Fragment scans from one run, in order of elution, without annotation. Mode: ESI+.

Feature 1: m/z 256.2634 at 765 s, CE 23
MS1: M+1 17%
Strong | 256.2632

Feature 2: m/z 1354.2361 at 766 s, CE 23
Strong | 701.6198, 702.6230
Medium | 333.2762, 675.6032, 676.6088
Weak | 228.9630, 334.2792, 703.6292

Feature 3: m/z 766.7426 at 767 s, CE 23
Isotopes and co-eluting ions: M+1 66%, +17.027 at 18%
Strong | 88.1122, 102.1279, 115.0413, 149.1245, 170.1476, 184.0736, 228.9646, 340.8252, 450.4270, 454.2539, 644.1395

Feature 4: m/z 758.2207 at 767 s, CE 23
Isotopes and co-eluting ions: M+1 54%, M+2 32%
Strong | 281.0508, 299.0614, 355.0699, 359.0275, 415.0364, 429.0886, 503.1077
Medium | 149.0451, 167.0557, 184.0737, 221.0848, 239.0954, 295.1032, 341.0179

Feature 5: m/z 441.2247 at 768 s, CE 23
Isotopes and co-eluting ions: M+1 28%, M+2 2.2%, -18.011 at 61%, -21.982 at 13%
Strong | 441.2242
Weak | 88.8762, 228.9647, 309.8795, 389.7731

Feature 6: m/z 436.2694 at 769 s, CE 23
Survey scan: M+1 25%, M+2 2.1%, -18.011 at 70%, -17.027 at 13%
Strong | 50.0387, 123.9441, 228.9681, 258.0956, 297.2223
Medium | 103.0995, 214.2315

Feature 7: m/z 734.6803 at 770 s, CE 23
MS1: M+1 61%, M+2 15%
Strong | 184.0731, 202.0888
Medium | 342.8877, 356.7256, 364.7990

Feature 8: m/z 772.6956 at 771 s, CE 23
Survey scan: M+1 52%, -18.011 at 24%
Strong | 110.0285, 184.0733, 187.2176, 228.9672, 239.0949, 351.6570, 369.3533, 400.4911, 612.1508
Medium | 130.0865

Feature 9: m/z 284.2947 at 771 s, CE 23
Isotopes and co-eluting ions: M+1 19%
Strong | 284.2945

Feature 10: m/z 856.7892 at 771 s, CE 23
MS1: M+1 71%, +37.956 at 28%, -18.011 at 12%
Strong | 102.1278, 158.1565, 184.9483, 228.9678, 298.0075, 418.2740, 436.9298, 489.3219, 646.5609, 688.9046, 740.3447, 763.6392, 819.8802

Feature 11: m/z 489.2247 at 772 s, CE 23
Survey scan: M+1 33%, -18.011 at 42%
Strong | 489.2251
Weak | 146.1060, 158.8466, 159.0031, 202.0656, 209.2203, 216.9646, 228.9584, 228.9707, 377.1881, 400.9841, 418.9945, 433.2511, 453.8374

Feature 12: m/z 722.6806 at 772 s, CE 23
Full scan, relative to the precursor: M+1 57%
Strong | 228.9694, 255.1353, 291.2327, 607.3907, 654.1071, 663.4537

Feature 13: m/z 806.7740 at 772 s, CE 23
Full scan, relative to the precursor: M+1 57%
Strong | 101.0901, 102.1279, 184.0736, 220.9026, 225.9027, 228.9663, 235.1841, 377.7123, 631.7428, 759.9451

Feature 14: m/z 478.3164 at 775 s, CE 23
Strong | 178.8535, 206.1361, 228.9700, 342.7790

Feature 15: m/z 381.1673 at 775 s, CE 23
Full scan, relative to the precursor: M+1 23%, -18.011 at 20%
Strong | 381.1676
Weak | 193.0698, 280.7292

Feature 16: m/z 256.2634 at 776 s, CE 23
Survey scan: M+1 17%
Strong | 256.2632
Weak | 202.0780

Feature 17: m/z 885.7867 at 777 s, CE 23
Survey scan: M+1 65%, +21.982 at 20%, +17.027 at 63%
Strong | 885.7863
Weak | 228.9573, 228.9723, 579.5338, 601.5158, 629.5472

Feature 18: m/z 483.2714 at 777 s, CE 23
Strong | 89.0598, 202.0658, 399.1781, 467.3569
Medium | 65.9104, 85.9487, 105.8638, 117.1393, 207.1017, 229.2159, 256.7523

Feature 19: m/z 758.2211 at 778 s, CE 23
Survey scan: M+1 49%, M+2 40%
Strong | 281.0510, 299.0616, 355.0697, 359.0282, 415.0364, 429.0882, 503.1072
Medium | 149.0450, 184.0743, 221.0845, 225.0434, 228.9671, 239.0954, 341.0189

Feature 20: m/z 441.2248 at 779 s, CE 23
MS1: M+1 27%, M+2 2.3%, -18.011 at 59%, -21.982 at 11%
Strong | 441.2244
Weak | 228.9674

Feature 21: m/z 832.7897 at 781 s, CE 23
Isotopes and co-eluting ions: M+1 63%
Strong | 102.1277, 355.0699
Medium | 221.0851, 228.9584, 228.9717, 239.0954, 281.0516, 299.0622, 355.0956, 356.0703, 359.0284, 415.0370, 429.0884, 503.1077

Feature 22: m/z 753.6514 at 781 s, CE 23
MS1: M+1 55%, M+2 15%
Strong | 753.6505
Medium | 385.3076

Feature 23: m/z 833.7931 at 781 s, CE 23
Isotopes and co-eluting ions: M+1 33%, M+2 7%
Strong | 102.1276, 299.0624, 355.0697, 356.0700
Medium | 103.1311, 184.0736, 221.0845, 222.0849, 239.0958, 281.0515, 300.0628, 357.0677, 429.0881, 747.4917

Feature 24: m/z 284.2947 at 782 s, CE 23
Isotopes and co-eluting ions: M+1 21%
Strong | 284.2944

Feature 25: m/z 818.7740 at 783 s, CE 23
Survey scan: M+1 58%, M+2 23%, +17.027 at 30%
Strong | 88.1121, 107.0152, 134.0299, 236.9817, 298.7406, 340.8985, 639.6519, 659.3560, 731.7425

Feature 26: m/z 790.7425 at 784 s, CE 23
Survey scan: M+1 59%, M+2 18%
Strong | 605.5495
Medium | 150.0506, 228.9693, 247.7220, 477.8838, 491.3728, 493.3874, 606.5508, 787.7787

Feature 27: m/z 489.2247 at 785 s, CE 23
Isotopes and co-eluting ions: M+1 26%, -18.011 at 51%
Strong | 489.2252
Weak | 133.1615, 146.8603, 349.0297, 377.1882, 433.2513, 465.6649

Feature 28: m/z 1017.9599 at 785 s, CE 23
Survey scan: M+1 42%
Strong | 221.0838, 223.0638, 225.0432, 228.9605, 239.0956, 299.0613, 355.0705, 356.0711, 359.0297, 429.0890
Medium | 202.0889, 281.0509, 371.1007, 430.0890

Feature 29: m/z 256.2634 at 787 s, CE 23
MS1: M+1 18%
Strong | 256.2630

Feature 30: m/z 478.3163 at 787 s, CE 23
Strong | 52.3520, 76.0462, 78.3887, 112.5835, 227.6451, 231.0914, 238.0083, 273.4153, 366.5907, 367.4701

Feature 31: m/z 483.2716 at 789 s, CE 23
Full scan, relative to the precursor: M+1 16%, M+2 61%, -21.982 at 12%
Strong | 89.0599, 107.9670, 133.0860, 161.1749, 177.1124, 197.2070, 228.9707, 282.2624, 399.1779, 415.0955, 467.3562

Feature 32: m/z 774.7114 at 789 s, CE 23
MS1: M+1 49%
Strong | 184.0740, 228.9664, 369.3522
Medium | 263.7765, 300.2924

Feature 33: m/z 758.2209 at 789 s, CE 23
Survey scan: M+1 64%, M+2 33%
Strong | 281.0509, 299.0618, 355.0699, 359.0285, 415.0367, 429.0883, 503.1069
Medium | 149.0452, 184.0736, 221.0842, 225.0431, 239.0953, 295.1033, 341.0191

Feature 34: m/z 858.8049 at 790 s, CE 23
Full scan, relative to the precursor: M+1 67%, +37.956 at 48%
Strong | 102.1278, 202.0783
Medium | 102.1315, 110.0040, 180.8749, 203.0813, 489.2012

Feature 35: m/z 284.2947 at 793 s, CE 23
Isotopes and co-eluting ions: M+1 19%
Strong | 284.2945

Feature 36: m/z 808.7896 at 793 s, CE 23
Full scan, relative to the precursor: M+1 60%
Strong | 102.1280, 161.1021, 184.0735, 202.0657, 391.4806, 407.3697, 454.9487, 625.5204

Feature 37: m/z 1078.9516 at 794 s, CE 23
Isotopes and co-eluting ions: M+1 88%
Strong | 133.8456, 164.1943, 228.9680, 281.9527, 421.4253, 448.0633, 492.9376, 586.0436, 650.6390, 707.2385, 737.8107, 1072.4441

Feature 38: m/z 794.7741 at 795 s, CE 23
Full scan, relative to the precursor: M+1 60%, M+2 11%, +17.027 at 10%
Strong | 95.0798, 108.1445, 184.0733, 202.0657, 206.8935, 209.1170, 279.7834, 515.1957, 605.5508

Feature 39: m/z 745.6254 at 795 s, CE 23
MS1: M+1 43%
Strong | 117.9846, 218.0114, 228.9683, 254.8476, 347.4102

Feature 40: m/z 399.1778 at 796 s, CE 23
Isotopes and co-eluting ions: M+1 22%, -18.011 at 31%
Strong | 399.1772
Weak | 57.0698, 116.1069, 127.1116, 134.1175, 380.3520

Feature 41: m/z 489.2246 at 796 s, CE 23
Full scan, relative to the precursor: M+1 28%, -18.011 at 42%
Strong | 489.2252
Weak | 61.0782, 89.9544, 104.8531, 228.9621, 287.2800, 377.1887, 400.9839, 418.9964, 433.2511, 473.4982

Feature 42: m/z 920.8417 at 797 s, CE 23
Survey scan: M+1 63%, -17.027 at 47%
Strong | 621.5593, 649.5896
Medium | 102.1278, 202.0890, 228.9593, 367.3367, 619.5662, 623.5746, 647.5970
Weak | 121.0812, 208.2284, 402.8863, 589.0560, 605.5513

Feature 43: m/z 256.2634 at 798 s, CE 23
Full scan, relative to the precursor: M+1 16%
Strong | 256.2631

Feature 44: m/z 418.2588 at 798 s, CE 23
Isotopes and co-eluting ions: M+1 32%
Strong | 202.0890, 228.9582, 228.9703, 232.7500

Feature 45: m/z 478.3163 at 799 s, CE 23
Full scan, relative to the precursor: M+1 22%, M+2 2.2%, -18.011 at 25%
Strong | 228.9659, 358.2014, 409.3200
Medium | 259.1314

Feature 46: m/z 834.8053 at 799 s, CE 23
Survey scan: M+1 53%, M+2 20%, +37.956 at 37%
Strong | 102.1279, 281.0515, 299.0619, 355.0696, 356.0719, 357.0680, 747.4963
Medium | 94.8580, 201.2418, 221.0845, 228.9675, 239.0951, 557.2288, 650.6373

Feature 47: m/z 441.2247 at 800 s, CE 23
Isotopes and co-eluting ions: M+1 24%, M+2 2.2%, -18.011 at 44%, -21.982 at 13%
Strong | 441.2245
Weak | 228.9587

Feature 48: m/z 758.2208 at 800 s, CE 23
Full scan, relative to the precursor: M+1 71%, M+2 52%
Strong | 221.0846, 281.0512, 299.0615, 355.0695, 359.0289, 415.0370, 429.0888, 503.1079
Medium | 149.0449, 184.0732, 228.9726, 239.0954, 341.0174, 388.3266

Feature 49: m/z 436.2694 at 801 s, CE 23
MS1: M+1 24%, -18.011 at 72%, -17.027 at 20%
Strong | 61.0470, 228.9687

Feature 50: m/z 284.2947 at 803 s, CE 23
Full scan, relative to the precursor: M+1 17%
Strong | 284.2945

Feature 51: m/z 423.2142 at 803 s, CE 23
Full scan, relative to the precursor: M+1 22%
Strong | 423.2138
Weak | 95.0268, 111.9022, 141.8718, 202.0657, 228.9583, 228.9710, 263.0678, 390.7899, 407.7099

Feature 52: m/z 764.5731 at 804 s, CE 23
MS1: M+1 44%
Strong | 102.1277
Medium | 228.9616, 228.9750, 607.3910, 663.4518
Weak | 85.1013, 183.1734, 356.0461, 456.0475, 487.6702

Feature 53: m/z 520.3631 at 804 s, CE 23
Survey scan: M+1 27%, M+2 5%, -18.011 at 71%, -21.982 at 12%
Strong | 74.8919, 74.9104, 110.1029, 196.1254, 256.2855, 312.1626, 359.9632, 473.1707, 478.3864

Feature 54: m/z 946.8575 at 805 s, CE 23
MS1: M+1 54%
Strong | 228.9617, 621.5615, 623.5757, 647.5750, 649.5936
Medium | 102.1280, 241.1972, 318.8441, 334.6782, 404.4664, 490.4243, 673.5911, 771.1687, 813.5844

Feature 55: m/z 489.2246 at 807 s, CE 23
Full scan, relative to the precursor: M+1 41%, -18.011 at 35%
Strong | 489.2256
Weak | 67.9067, 73.9371, 99.9123, 202.0778, 228.9654, 377.1894, 433.2516, 464.7025

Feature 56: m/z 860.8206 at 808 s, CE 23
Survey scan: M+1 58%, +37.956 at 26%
Strong | 102.1278, 202.0778
Medium | 128.0653, 145.0169, 158.8539, 170.9748, 202.0677, 228.9590, 278.8893, 343.9500, 395.0067, 596.0458, 694.1627

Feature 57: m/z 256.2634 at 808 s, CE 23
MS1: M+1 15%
Strong | 256.2632

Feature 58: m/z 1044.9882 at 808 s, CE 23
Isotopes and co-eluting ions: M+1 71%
Strong | 154.0003, 175.0399, 228.9674, 355.4366, 985.4545

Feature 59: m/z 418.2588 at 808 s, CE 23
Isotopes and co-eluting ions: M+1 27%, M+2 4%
Strong | 201.0700, 228.9572, 228.9696, 418.2606

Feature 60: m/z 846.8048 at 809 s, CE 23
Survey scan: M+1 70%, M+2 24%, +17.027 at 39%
Strong | 102.1279, 124.1677, 154.9628, 228.9640, 255.9833, 266.7688, 290.8543, 357.3495, 409.1867, 549.4880, 573.4870, 575.5041

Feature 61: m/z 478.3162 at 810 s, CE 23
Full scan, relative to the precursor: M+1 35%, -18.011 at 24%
Strong | 53.9000, 163.2086, 182.9607, 202.0656, 228.9708, 263.8442, 275.3352, 355.0565

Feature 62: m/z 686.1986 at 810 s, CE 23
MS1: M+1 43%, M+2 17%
Strong | 355.0697, 357.0676, 359.0294, 361.0260, 429.0872, 430.0896, 431.0869
Medium | 221.0840, 225.0431, 228.9609, 239.0949, 295.1020, 341.0167, 356.0709

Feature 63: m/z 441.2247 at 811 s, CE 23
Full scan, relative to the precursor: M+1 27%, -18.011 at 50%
Strong | 441.2241
Weak | 228.9702

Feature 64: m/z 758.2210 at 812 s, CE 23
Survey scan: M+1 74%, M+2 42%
Strong | 281.0505, 299.0613, 355.0700, 359.0280, 415.0366, 429.0878, 503.1081
Medium | 149.0452, 184.0739, 221.0847, 225.0433, 239.0954, 295.1030, 341.0179

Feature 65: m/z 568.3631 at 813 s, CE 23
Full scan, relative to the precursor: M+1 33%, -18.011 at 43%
Strong | 78.0349, 205.8064, 220.0420, 228.1926, 228.9665, 444.3685, 447.8237, 483.2729

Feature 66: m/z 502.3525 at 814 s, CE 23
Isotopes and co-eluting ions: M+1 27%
Strong | 149.0446, 202.0657, 256.8029, 269.9142, 281.0518, 299.0620

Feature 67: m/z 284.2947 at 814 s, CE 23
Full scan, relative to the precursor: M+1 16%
Strong | 284.2945

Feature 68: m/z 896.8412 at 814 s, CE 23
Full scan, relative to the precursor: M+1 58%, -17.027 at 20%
Strong | 599.5020
Medium | 597.4863, 600.5071, 601.5165, 623.5760
Weak | 161.1325, 163.1482, 261.2213, 263.2387, 319.2630, 367.3374, 598.4922, 879.7473

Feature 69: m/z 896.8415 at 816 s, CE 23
Strong | 599.5025, 600.5059, 601.5186
Medium | 228.9671, 597.4844, 598.4918, 602.5199, 624.5775, 880.7482
Weak | 95.0861, 190.9644, 263.2392, 328.9352, 345.7359

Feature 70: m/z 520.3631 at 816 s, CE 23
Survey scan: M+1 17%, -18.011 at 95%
Strong | 62.9327, 63.0537, 99.8679, 105.0835, 115.1422

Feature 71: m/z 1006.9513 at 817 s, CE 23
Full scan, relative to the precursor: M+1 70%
Strong | 184.9931, 186.8689, 228.9599, 228.9750, 401.1008, 681.6588, 728.0593, 940.2167

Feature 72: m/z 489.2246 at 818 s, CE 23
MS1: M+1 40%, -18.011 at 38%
Strong | 489.2252
Weak | 57.0075, 101.9788, 103.9076, 107.1165, 135.9367, 211.2302, 228.9595, 282.3454, 377.1876, 400.9828, 433.2509, 476.6625

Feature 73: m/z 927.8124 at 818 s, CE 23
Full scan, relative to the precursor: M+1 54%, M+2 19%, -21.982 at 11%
Strong | 927.8124
Medium | 645.5531
Weak | 228.9691, 277.1679, 305.2454, 408.9487, 429.1461, 466.8402, 644.5962, 663.6116, 671.5703

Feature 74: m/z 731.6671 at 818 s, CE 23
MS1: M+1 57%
Strong | 731.6722
Medium | 184.0744, 363.3233
Weak | 82.9652, 104.1004, 210.7691, 228.9638, 278.8269, 331.2991, 369.3525, 624.6785

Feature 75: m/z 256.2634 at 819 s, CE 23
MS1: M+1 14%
Strong | 256.2631

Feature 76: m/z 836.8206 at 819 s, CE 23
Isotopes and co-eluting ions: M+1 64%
Strong | 102.1277, 228.9682
Medium | 130.0428, 188.1946, 203.9957, 356.0712, 519.4480

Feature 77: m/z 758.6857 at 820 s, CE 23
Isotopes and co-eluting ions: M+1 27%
Strong | 758.6850
Medium | 389.3389, 390.3425
Weak | 239.0950, 281.0511, 299.0615, 355.0694, 359.0276, 369.3516, 370.3541, 415.0367, 429.0885, 503.1068, 504.1095

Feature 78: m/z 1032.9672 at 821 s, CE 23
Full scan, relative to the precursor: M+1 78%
Strong | 113.0718, 197.2119, 223.7785, 228.9585, 228.9718, 324.2206, 350.3292, 634.0928, 802.5273, 926.0123

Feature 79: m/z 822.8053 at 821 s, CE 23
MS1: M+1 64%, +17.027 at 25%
Strong | 88.1122, 103.0440, 111.9585, 228.9577, 228.9700, 343.2256, 501.0810, 523.4727, 549.4888, 551.5054, 577.5212, 601.5721, 783.6131

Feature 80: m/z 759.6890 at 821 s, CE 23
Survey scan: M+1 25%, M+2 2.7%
Strong | 759.6890
Medium | 299.0614, 389.3387, 390.3416
Weak | 202.0776, 281.0502, 300.0634, 355.0704, 359.0289, 391.3463, 429.0879, 430.0890, 431.0869, 504.1081

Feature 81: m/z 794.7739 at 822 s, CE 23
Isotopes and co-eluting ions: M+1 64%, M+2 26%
Strong | 228.9691
Medium | 181.0534, 237.7906, 238.0945, 293.8273, 328.9042, 581.7828, 605.5516

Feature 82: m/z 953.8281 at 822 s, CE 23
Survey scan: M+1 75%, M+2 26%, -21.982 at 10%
Strong | 953.8295
Medium | 202.0780, 671.5735
Weak | 174.8585, 203.0692, 203.0816, 228.9633, 234.8960, 305.2452, 341.3725, 645.5610, 672.5784, 909.3160

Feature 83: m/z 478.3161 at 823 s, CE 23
Strong | 202.0782, 228.9629
Medium | 55.0206, 63.0648, 95.9714, 230.1750, 284.1939, 313.8422, 383.0331

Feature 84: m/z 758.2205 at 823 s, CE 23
Strong | 299.0617, 389.3391
Medium | 202.0780, 221.0845, 281.0507, 355.0708, 359.0285, 369.3515, 390.3425, 415.0367, 429.0889, 503.1073
Weak | 239.0948, 341.0194

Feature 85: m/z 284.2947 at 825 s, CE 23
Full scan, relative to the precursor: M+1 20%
Strong | 284.2944

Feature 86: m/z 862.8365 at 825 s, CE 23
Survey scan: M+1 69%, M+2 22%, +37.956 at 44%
Strong | 102.1276
Medium | 153.1097, 187.8498, 228.9580, 295.7107, 432.2064, 563.5029, 666.4531, 699.9381, 799.4969

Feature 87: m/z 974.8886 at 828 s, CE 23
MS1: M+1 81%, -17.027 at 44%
Strong | 623.5767, 649.5903, 675.6074
Medium | 102.1277, 228.9569, 228.9719, 322.7027, 367.3341, 437.7659, 439.9336, 473.3886, 554.4647, 594.8411

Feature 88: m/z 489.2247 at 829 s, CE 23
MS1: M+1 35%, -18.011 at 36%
Strong | 489.2253
Weak | 54.9614, 202.0657, 202.0889, 227.0519, 228.9673, 326.3077, 357.2429, 377.1881, 400.9859, 430.1286, 433.2510, 442.5146, 453.7322

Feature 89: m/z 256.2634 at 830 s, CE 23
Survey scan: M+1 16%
Strong | 256.2632

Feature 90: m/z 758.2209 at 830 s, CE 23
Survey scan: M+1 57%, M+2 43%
Strong | 184.0737, 228.9606, 281.0522, 299.0616, 300.0617, 355.0700, 356.0706, 359.0289, 415.0373, 416.0368, 429.0905, 430.0902, 503.1076, 504.1073

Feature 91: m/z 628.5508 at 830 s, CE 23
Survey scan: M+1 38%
Strong | 69.0948, 89.0598, 102.1228, 102.8655, 153.8384, 584.4938

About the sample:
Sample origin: Homo sapiens
Mass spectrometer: Thermo Orbitrap Exploris 240
Sample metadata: treatment: HCMV infection (TB40/E-GFP); material: cultured fibroblast cells; strain: HFF-hTERT fibroblasts; time: 24 hours post infection; sample source: Primary human fibroblast cells (HFF); chromatography: Reversed phase; Phenomenex Kinetex C18 (100 x 2.1mm,2.6um)
Data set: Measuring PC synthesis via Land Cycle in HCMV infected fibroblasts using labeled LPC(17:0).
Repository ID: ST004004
